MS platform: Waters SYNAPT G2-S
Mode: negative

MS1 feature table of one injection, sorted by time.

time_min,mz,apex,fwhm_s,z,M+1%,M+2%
5.96,361.142,1.6e3,5,-,-,-
5.96,654.303,1.3e3,5,2,73,-
5.96,956.874,1.2e3,4,1,57,-
5.96,245.140,1.1e3,5,-,-,-
5.96,113.024,1.1e3,10,-,-,-
5.96,359.135,1.1e3,7,-,-,-
5.96,425.216,6.4e2,9,-,-,-
5.96,315.181,5.5e2,11,-,-,-
5.96,229.144,5.4e2,6,-,-,-
5.96,295.155,5.4e2,10,-,-,-
5.96,297.137,4.1e2,7,-,-,-
5.96,486.182,4.1e2,6,-,-,-
5.96,463.254,3.7e2,9,-,-,-
5.96,282.143,3.6e2,13,-,-,-
5.96,257.048,2.5e2,13,-,-,-
5.98,957.473,1.6e3,4,-,-,-
5.98,541.030,1.4e3,16,1,22,-
5.98,401.182,1.2e3,5,-,-,-
5.98,303.145,1.2e3,6,-,-,-
5.98,669.306,1.0e3,6,-,-,-
5.98,137.097,1.0e3,4,-,-,-
5.98,509.041,9.4e2,14,-,-,-
5.98,403.161,8.9e2,5,-,-,-
5.98,589.112,8.7e2,5,-,-,-
5.98,640.303,7.3e2,6,-,-,-
5.98,378.160,6.9e2,10,-,-,-
5.98,193.035,6.4e2,19,-,-,-
5.98,559.114,6.2e2,16,-,-,-
5.98,288.127,5.8e2,7,-,-,-
5.98,361.186,5.4e2,4,-,-,-
5.98,527.050,5.3e2,11,-,-,-
5.98,221.116,5.1e2,6,-,-,-
5.98,477.141,5.0e2,4,-,-,-
5.98,527.105,4.2e2,9,-,-,-
5.98,297.170,3.5e2,15,-,-,-
5.98,283.117,2.3e2,8,-,-,-
5.99,197.154,2.7e3,5,-,-,-
5.99,285.040,2.3e3,10,1,23,-
5.99,797.159,2.0e3,8,1,44,-
5.99,200.129,2.0e3,7,-,-,-
5.99,285.170,1.4e3,5,-,-,-
5.99,455.190,1.4e3,5,-,-,-
5.99,269.139,1.4e3,5,-,-,-
5.99,371.135,1.3e3,11,-,-,-
5.99,229.018,1.1e3,10,-,-,-
5.99,267.160,9.7e2,6,-,-,-
5.99,409.186,9.0e2,27,-,-,-
5.99,526.038,7.5e2,26,-,-,-
5.99,495.223,6.2e2,6,-,-,-
5.99,232.994,5.3e2,11,-,-,-
5.99,363.181,4.9e2,11,-,-,-
6.01,360.149,4.5e3,10,1,19,-
6.01,364.998,4.1e3,10,1,13,-
6.01,199.007,3.4e3,11,1,13,-
6.01,451.219,1.7e3,5,-,-,-
6.01,416.194,1.6e3,5,-,-,-
6.01,230.140,1.4e3,5,-,-,-
6.01,404.174,1.4e3,7,1,42,-
6.01,343.212,1.2e3,4,-,-,-
6.01,413.182,1.0e3,7,1,22,-
6.01,217.017,9.6e2,9,-,-,-
6.01,199.097,9.3e2,6,-,-,-
6.01,367.177,7.7e2,5,-,-,-
6.01,350.006,6.1e2,4,-,-,-
6.01,553.102,5.3e2,8,-,-,-
6.01,257.139,5.1e2,6,-,-,-
6.01,398.076,5.1e2,9,-,-,-
6.01,270.049,5.0e2,8,-,-,-
6.01,292.122,4.8e2,8,-,-,-
6.01,285.081,4.8e2,7,-,-,-
6.01,332.152,4.7e2,8,-,-,-
6.01,513.072,4.3e2,16,-,-,-
6.03,281.140,2.4e3,15,-,-,-
6.03,432.225,2.2e3,3,-,-,-
6.03,273.170,1.9e3,3,-,-,-
6.03,411.203,1.5e3,3,-,-,-
6.03,270.171,9.3e2,6,-,-,-
6.03,313.165,8.7e2,8,-,-,-
6.03,283.155,7.7e2,4,-,-,-
6.03,119.050,6.9e2,11,-,-,-
6.03,391.151,6.9e2,6,-,-,-
6.03,607.132,6.4e2,20,-,-,-
6.03,354.989,5.2e2,5,-,-,-
6.03,346.134,3.2e2,15,-,-,-
6.04,385.188,1.7e3,4,-,-,-
6.04,375.203,1.2e3,5,-,-,-
6.04,457.206,1.1e3,5,-,-,-
6.04,459.225,8.6e2,4,-,-,-
6.07,434.977,1.4e3,4,-,-,-
6.09,698.310,2.2e3,3,-,-,-
6.09,435.081,1.2e3,6,-,-,-
6.09,434.662,9.5e2,6,-,-,-
6.09,434.878,9.0e2,7,-,-,-
6.09,909.119,7.9e2,8,-,-,-
6.11,438.776,1.6e3,5,3,70,-
6.11,438.811,1.3e3,5,-,-,-
6.11,438.796,1.3e3,6,-,-,-
6.11,435.039,1.1e3,5,-,-,-
6.11,434.888,1.1e3,11,-,-,-
6.11,435.023,1.0e3,6,-,-,-
6.11,909.666,1.0e3,5,-,-,-
6.11,438.902,1.0e3,7,-,-,-
6.11,438.873,9.7e2,7,-,-,-
6.11,438.627,9.6e2,6,3,129,-
6.11,437.977,9.6e2,7,-,-,-
6.11,438.657,8.8e2,7,3,117,-
6.11,690.162,8.7e2,7,-,-,-
6.11,688.689,7.9e2,7,-,-,-
6.11,690.097,7.5e2,6,2,69,-
6.11,689.629,7.4e2,5,-,-,-
6.11,690.244,7.3e2,5,-,-,-
6.11,689.847,7.0e2,6,2,135,-
6.11,437.757,5.8e2,7,-,-,-
6.11,688.564,5.5e2,6,-,-,-
6.11,689.746,4.1e2,5,-,-,-
6.11,690.715,3.8e2,8,-,-,-
6.12,563.272,3.0e3,3,-,-,-
6.12,438.239,1.4e3,8,-,-,-
6.12,438.097,1.3e3,7,-,-,-
6.12,909.439,1.3e3,6,-,-,-
6.12,437.837,1.2e3,6,-,-,-
6.12,437.884,1.1e3,6,-,-,-
6.12,438.826,1.1e3,7,3,107,-
6.12,439.092,1.0e3,8,-,-,-
6.12,438.926,9.8e2,6,-,-,-
6.12,909.347,8.9e2,9,-,-,-
6.12,909.379,8.3e2,8,3,89,-
6.12,910.012,7.3e2,6,-,-,-
6.12,439.195,7.3e2,10,-,-,-
6.12,690.118,7.1e2,8,-,-,-
6.12,690.535,5.7e2,9,-,-,-
6.12,684.626,5.6e2,7,-,-,-
6.12,688.715,5.6e2,8,3,107,-
6.12,689.206,5.2e2,6,-,-,-
6.12,688.345,4.7e2,5,-,-,-
6.12,688.542,4.4e2,5,2,137,-
6.14,437.990,1.4e3,8,-,-,-
6.14,437.931,1.2e3,8,-,-,-
6.14,438.749,1.1e3,6,2,68,-
6.14,439.047,1.1e3,7,-,-,-
6.14,437.723,1.1e3,7,-,-,-
6.14,909.746,9.4e2,6,-,-,-
6.14,909.799,9.2e2,7,-,-,-
6.14,438.039,9.2e2,7,-,-,-
6.14,438.084,9.0e2,6,-,-,-
6.14,437.899,8.9e2,7,-,-,-
6.14,909.214,8.7e2,4,2,85,-
6.14,437.824,8.0e2,8,-,-,-
6.14,439.177,7.6e2,9,-,-,-
6.14,908.765,7.4e2,7,2,116,-
6.14,437.965,7.3e2,8,-,-,-
6.14,438.486,6.9e2,8,-,-,-
6.14,689.942,6.8e2,7,-,-,-
6.14,437.796,6.7e2,9,-,-,-
6.14,689.655,6.3e2,4,3,117,-
6.14,908.698,5.8e2,5,-,-,-
6.14,688.615,5.7e2,8,-,-,-
6.14,908.839,5.4e2,5,3,185,-
6.14,909.986,4.9e2,5,-,-,-
6.14,689.022,4.8e2,7,-,-,-
6.14,688.441,4.6e2,6,-,-,-
6.16,402.170,1.9e3,4,-,-,-
6.16,688.752,1.3e3,4,-,-,-
6.16,439.076,1.2e3,6,-,-,-
6.16,438.915,1.2e3,7,3,64,-
6.16,438.159,1.1e3,5,-,-,-
6.16,437.918,1.1e3,7,-,-,-
6.16,909.883,1.0e3,5,-,-,-
6.16,439.316,9.7e2,8,-,-,-
6.16,439.356,9.6e2,6,-,-,-
6.16,688.800,8.7e2,8,-,-,-
6.16,438.106,8.2e2,10,-,-,-
6.16,437.647,7.8e2,7,-,-,-
6.16,688.888,7.8e2,7,-,-,-
6.16,908.793,6.7e2,6,-,-,-
6.16,438.548,6.5e2,8,-,-,-
6.16,690.133,6.2e2,7,3,142,-
6.16,690.816,6.1e2,8,-,-,-
6.16,909.087,6.0e2,6,2,157,-
6.16,909.510,5.9e2,11,3,126,-
6.18,698.310,3.1e3,5,2,59,-
6.18,439.031,9.9e2,6,-,-,-
6.18,438.018,9.7e2,9,2,54,-
6.18,438.886,8.6e2,6,3,87,-
6.18,115.100,8.1e2,7,-,-,-
6.18,407.008,3.8e2,10,-,-,-
6.19,381.159,2.1e3,4,-,-,-
6.21,201.113,2.8e3,4,-,-,-
6.21,675.305,2.7e3,7,-,-,-
6.23,419.228,3.7e3,4,-,-,-
6.23,335.003,1.1e3,13,-,-,-
6.23,495.223,9.9e2,8,-,-,-
6.26,210.114,3.9e3,4,-,-,-
6.26,401.182,2.0e3,7,-,-,-
6.26,489.067,1.3e3,4,-,-,-
6.26,218.997,4.2e2,17,-,-,-
6.26,354.989,4.0e2,7,-,-,-
6.26,445.208,3.1e2,6,-,-,-
6.27,255.160,2.5e3,5,-,-,-
6.27,475.124,1.9e3,7,-,-,-
